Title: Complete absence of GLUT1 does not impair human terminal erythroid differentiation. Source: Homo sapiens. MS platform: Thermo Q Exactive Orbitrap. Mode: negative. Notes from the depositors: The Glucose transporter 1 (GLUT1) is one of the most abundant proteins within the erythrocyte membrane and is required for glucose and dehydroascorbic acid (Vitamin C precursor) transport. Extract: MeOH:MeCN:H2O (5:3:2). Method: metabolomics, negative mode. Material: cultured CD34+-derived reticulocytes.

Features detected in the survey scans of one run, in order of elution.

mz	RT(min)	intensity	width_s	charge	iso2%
158.9429	4.25	1.6e3	9	-	-
254.8648	4.25	1.3e3	4	-	-
458.9100	4.26	1.9e3	7	-	-
160.9756	4.26	1.7e3	9	-	-
671.0996	4.26	1.7e3	6	-	-
144.0734	4.26	1.5e3	7	-	-
116.9710	4.27	2.2e4	6	-	-
134.9718	4.27	1.7e4	26	-	-
118.9254	4.27	1.0e4	5	-	-
141.0697	4.27	1.7e3	24	-	-
330.9166	4.28	1.8e3	7	-	-
174.9912	4.28	1.2e3	4	-	-
200.1730	4.28	1.7e3	4	-	-
179.9022	4.28	1.2e3	10	-	-
217.8534	4.29	2.0e3	31	-	-
684.1718	4.29	1.2e3	4	-	-
84.9891	4.30	3.4e4	5	-	-
222.9153	4.30	1.7e3	4	-	-
201.1124	4.30	1.7e3	5	-	-
136.8975	4.30	1.5e3	4	-	-
221.9132	4.30	1.4e3	5	-	-
157.0495	4.30	1.4e3	6	-	-
152.8854	4.31	3.3e3	6	-	-
140.9847	4.31	3.2e3	7	-	-
144.9222	4.31	1.9e3	13	-	-
127.0499	4.31	1.7e3	16	-	-
190.8875	4.31	1.5e3	11	-	-
198.8653	4.31	1.4e3	18	-	-
155.0451	4.31	1.4e3	3	-	-
175.8877	4.32	2.9e3	17	-	-
392.8805	4.32	2.1e3	3	-	-
597.0989	4.32	1.8e3	8	-	-
78.9574	4.33	2.2e4	20	-	-
115.0750	4.33	2.2e4	16	-	-
100.9631	4.33	2.4e3	41	-	-
96.9867	4.33	2.0e3	14	-	-
99.0436	4.33	2.0e3	11	-	-
163.0026	4.33	2.0e3	25	-	-
199.0967	4.33	1.9e3	11	-	-
97.0280	4.33	1.8e3	4	-	-
235.8715	4.33	1.5e3	4	-	-
192.9257	4.34	2.1e3	15	-	-
144.0654	4.34	2.0e3	10	-	-
262.8717	4.34	1.8e3	8	-	-
730.1791	4.34	1.8e3	11	-	-
103.0021	4.34	1.8e3	15	-	-
747.1361	4.34	1.7e3	6	-	-
140.0340	4.34	1.5e3	5	-	-
237.0911	4.34	1.2e3	6	-	-
640.1287	4.34	2.1e3	4	-	-
210.8480	4.34	2.0e3	12	-	-
96.9833	4.34	1.7e3	7	-	-
241.1806	4.34	1.6e3	10	-	-
181.9463	4.34	1.5e3	5	-	-
118.9255	4.35	9.8e3	5	-	-
157.9200	4.35	2.2e3	36	-	-
204.9031	4.35	2.2e3	29	-	-
222.8714	4.35	1.7e3	8	-	-
168.9721	4.35	1.1e3	4	-	-
140.9846	4.36	2.7e3	3	-	-
209.8492	4.36	2.0e3	34	-	-
111.0437	4.36	1.9e3	27	-	-
125.0958	4.36	1.8e3	8	-	-
250.1446	4.36	1.7e3	19	-	-
227.1648	4.36	1.7e3	4	-	-
208.8481	4.36	1.5e3	9	-	-
181.0708	4.36	1.4e3	7	-	-
139.0019	4.36	1.3e3	5	-	-
170.0449	4.36	1.3e3	5	-	-
139.0751	4.36	1.1e3	4	-	-
158.8920	4.37	1.3e4	28	-	-
320.8615	4.37	1.7e3	9	-	-
259.8529	4.37	1.4e3	7	-	-
136.0503	4.37	1.1e3	7	-	-
116.9710	4.38	2.1e4	8	-	-
123.0550	4.38	2.0e3	25	-	-
116.0784	4.38	2.0e3	24	-	-
206.8501	4.38	1.8e3	12	-	-
156.9236	4.38	1.6e3	30	-	-
297.2436	4.38	1.5e3	5	-	-
199.9532	4.38	1.3e3	5	-	-
114.9789	4.38	1.2e3	5	-	-
146.9600	4.38	1.1e3	4	-	-
241.8699	4.39	1.9e3	7	-	-
236.9918	4.39	1.9e3	13	-	-
216.9279	4.39	1.7e3	5	-	-
256.9127	4.39	1.3e3	11	-	-
138.0183	4.39	1.2e4	15	-	-
269.8609	4.39	6.0e3	30	-	-
113.0342	4.39	2.4e3	17	-	-
179.8593	4.39	2.1e3	15	-	-
191.1069	4.39	2.0e3	24	-	-
463.1137	4.39	1.8e3	7	-	-
97.0392	4.39	1.6e3	15	-	-
522.0825	4.39	1.3e3	10	-	-
274.8628	4.40	3.9e3	7	-	-
115.0022	4.40	2.3e3	15	-	-
182.8606	4.40	1.8e3	18	-	-
112.0026	4.40	1.7e3	27	-	-
377.0039	4.40	1.6e3	11	-	-
130.0577	4.40	1.5e3	5	-	-
299.0438	4.40	1.5e3	5	-	-
138.9403	4.40	1.4e3	8	-	-
315.8936	4.40	1.1e3	7	-	-
122.0233	4.41	7.1e3	10	-	-
83.0486	4.41	2.1e3	24	-	-
671.0996	4.41	2.0e3	8	-	-
350.8384	4.41	2.0e3	12	-	-
130.9912	4.41	1.5e3	6	-	-
304.9643	4.42	2.3e3	11	-	-
156.9241	4.42	1.7e3	5	-	-
144.0735	4.42	1.4e3	4	-	-
318.8479	4.42	1.4e3	6	-	-
222.9315	4.42	1.3e3	7	-	-
172.9281	4.42	1.1e3	3	-	-
118.9255	4.43	1.0e4	15	-	-
149.0596	4.43	2.2e3	29	-	-
120.8953	4.43	2.1e3	24	-	-
157.0495	4.43	1.5e3	4	-	-
201.0761	4.43	1.4e3	5	-	-
222.9152	4.44	2.1e3	5	-	-
196.9282	4.44	1.9e3	11	-	-
200.9494	4.44	1.7e3	18	-	-
269.2485	4.45	1.7e3	4	-	-
320.8613	4.45	1.7e3	4	-	-
84.9891	4.45	2.9e4	3	-	-
118.9314	4.45	3.4e3	23	-	-
187.1330	4.45	1.5e3	8	-	-
184.8746	4.45	1.5e3	6	-	-
207.9445	4.45	1.4e3	7	-	-
523.0798	4.46	1.2e3	4	-	-
893.1556	4.46	1.1e3	8	-	-
262.8719	4.47	1.4e3	3	-	-
168.9720	4.47	1.4e3	8	-	-
278.8719	4.47	1.1e3	3	-	-
729.1780	4.48	2.6e3	26	-	-
170.0448	4.48	1.3e3	6	-	-
125.0958	4.49	1.5e3	8	-	-
211.1333	4.50	1.4e3	7	-	-
149.0232	4.51	1.4e3	4	-	-
288.9006	4.51	1.2e3	3	-	-
87.0072	4.51	1.1e4	4	-	-
132.9805	4.51	1.7e3	11	-	-
184.9847	4.51	1.6e3	2	-	-
747.1375	4.51	1.5e3	7	-	-
256.9127	4.51	1.4e3	9	-	-
155.9457	4.52	2.3e3	13	-	-
242.8669	4.52	1.5e3	27	-	-
180.8586	4.53	5.5e3	20	-	-
136.8975	4.53	2.2e3	6	-	-
216.0541	4.53	1.9e3	8	-	-
223.0193	4.53	1.8e3	8	-	-
105.0178	4.53	1.8e3	8	-	-
445.0848	4.53	1.7e3	4	-	-
126.9036	4.53	1.5e3	7	-	-
192.8817	4.53	1.1e3	6	-	-
146.0235	4.54	2.5e4	21	-	-
270.8599	4.54	5.6e3	32	-	-
113.0594	4.54	2.1e3	18	-	-
200.8885	4.54	1.9e3	13	-	-
108.0440	4.54	1.9e3	27	-	-
102.0334	4.54	1.7e3	5	-	-
127.0499	4.54	1.7e3	8	-	-
114.9789	4.54	1.4e3	4	-	-
84.9891	4.55	3.4e4	11	-	-
231.0214	4.55	2.0e3	16	-	-
139.0020	4.55	1.6e3	18	-	-
176.8832	4.55	1.6e3	12	-	-
241.0625	4.55	1.6e3	10	-	-
138.0183	4.56	1.2e4	8	-	-
122.0233	4.56	6.4e3	9	-	-
271.8610	4.56	4.1e3	9	-	-
344.9318	4.56	2.0e3	15	-	-
581.1398	4.56	1.7e3	8	-	-
218.8950	4.56	1.5e3	6	-	-
241.8699	4.56	1.1e3	7	-	-
162.9669	4.57	1.5e4	31	-	-
140.9848	4.57	3.7e3	6	-	-
206.8500	4.57	2.1e3	5	-	-
463.1138	4.57	2.1e3	3	-	-
181.0707	4.57	2.0e3	7	-	-
222.9152	4.57	1.9e3	7	-	-
200.1729	4.57	1.9e3	23	-	-
527.9703	4.57	1.7e3	15	-	-
350.8383	4.57	1.6e3	25	-	-
246.8903	4.57	1.5e3	10	-	-
180.9511	4.57	1.5e3	6	-	-
198.9355	4.57	1.4e3	4	-	-
192.9257	4.57	1.4e3	3	-	-
276.9316	4.57	1.3e3	5	-	-
180.8550	4.57	1.3e3	7	-	-
201.0761	4.57	1.2e3	5	-	-
368.9763	4.57	1.1e3	3	-	-
266.8619	4.57	5.2e3	30	-	-
231.1750	4.57	2.6e3	24	-	-
276.8743	4.57	2.1e3	4	-	-
210.8481	4.57	2.0e3	12	-	-
157.0495	4.57	1.9e3	14	-	-
74.9892	4.57	1.9e3	11	-	-
169.1223	4.57	1.6e3	9	-	-
